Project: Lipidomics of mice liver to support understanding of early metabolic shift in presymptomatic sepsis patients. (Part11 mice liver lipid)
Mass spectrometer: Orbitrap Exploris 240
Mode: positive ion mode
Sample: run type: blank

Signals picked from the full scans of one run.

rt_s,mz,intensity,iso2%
812,924.269,6.5e4,-
813,1217.902,1.5e5,-
813,1182.875,1.4e5,-
813,626.236,1.3e5,-
813,553.459,1.3e5,-
813,1206.093,1.2e5,-
813,753.440,1.2e5,-
813,1217.699,1.1e5,-
813,1218.101,1.1e5,-
813,746.309,1.0e5,-
813,850.063,1.0e5,-
813,789.578,1.0e5,-
813,681.846,8.6e4,-
813,836.957,8.6e4,-
813,1018.257,8.3e4,-
813,226.159,8.2e4,-
813,753.564,1.6e5,-
813,1037.270,1.5e5,-
813,1206.293,1.5e5,-
813,782.583,1.3e5,-
813,1017.756,1.2e5,-
813,728.495,1.1e5,-
813,425.364,9.8e4,-
813,1027.595,8.9e4,-
813,891.663,8.8e4,-
813,775.330,8.4e4,-
813,866.643,7.1e4,-
813,362.866,6.3e4,-
814,572.437,1.5e5,-
814,811.104,1.3e5,-
814,797.095,1.1e5,-
814,762.563,9.8e4,-
814,875.652,9.4e4,-
814,408.851,8.7e4,-
814,1056.781,8.2e4,-
814,925.270,7.7e4,-
814,953.582,5.4e4,-
815,1047.111,1.4e5,-
815,908.550,1.0e5,-
815,419.316,9.9e4,-
815,1037.104,9.7e4,-
815,983.259,9.5e4,-
815,712.609,8.8e4,-
815,1056.954,8.8e4,-
815,617.467,7.4e4,-
815,615.411,6.8e4,-
815,1252.526,6.0e4,-
815,1000.288,5.8e4,-
815,941.703,1.1e5,-
815,985.721,9.4e4,-
815,980.594,8.3e4,-
815,776.473,6.7e4,-
816,486.867,1.1e5,-
816,777.234,1.0e5,-
816,463.131,9.1e4,-
816,759.901,8.9e4,-
816,513.322,8.5e4,-
816,535.335,7.5e4,-
816,531.477,7.5e4,-
816,832.504,7.4e4,-
816,491.309,6.9e4,-
816,855.970,6.8e4,-
816,744.261,6.4e4,-
816,916.827,5.6e4,-
817,1203.391,2.0e5,70
817,1202.390,1.5e5,-
817,1188.358,1.1e5,89
817,937.753,1.0e5,-
817,222.112,8.9e4,-
817,711.522,8.6e4,-
817,803.590,8.6e4,-
817,1175.354,8.6e4,-
817,817.943,8.4e4,-
817,686.505,7.6e4,-
817,780.573,7.1e4,-
817,914.347,5.8e4,-
817,1215.748,5.7e4,-
817,687.444,1.4e5,-
817,936.269,1.3e5,82
817,766.577,7.7e4,-
817,299.062,7.7e4,-
817,736.455,6.3e4,-
817,898.668,5.7e4,-
817,534.284,4.9e4,-
818,757.555,7.4e4,-
818,557.348,5.8e4,-
819,725.536,1.0e5,-
819,856.304,9.4e4,-
819,782.240,9.0e4,-
819,777.573,8.9e4,-
819,521.829,6.2e4,-
819,572.362,5.0e4,-
819,1398.991,4.9e4,-
819,600.519,4.8e4,-
819,286.927,4.8e4,-
819,476.839,4.6e4,-
819,591.496,2.0e5,-
819,682.485,1.7e5,-
819,814.284,1.2e5,-
819,836.620,1.0e5,-
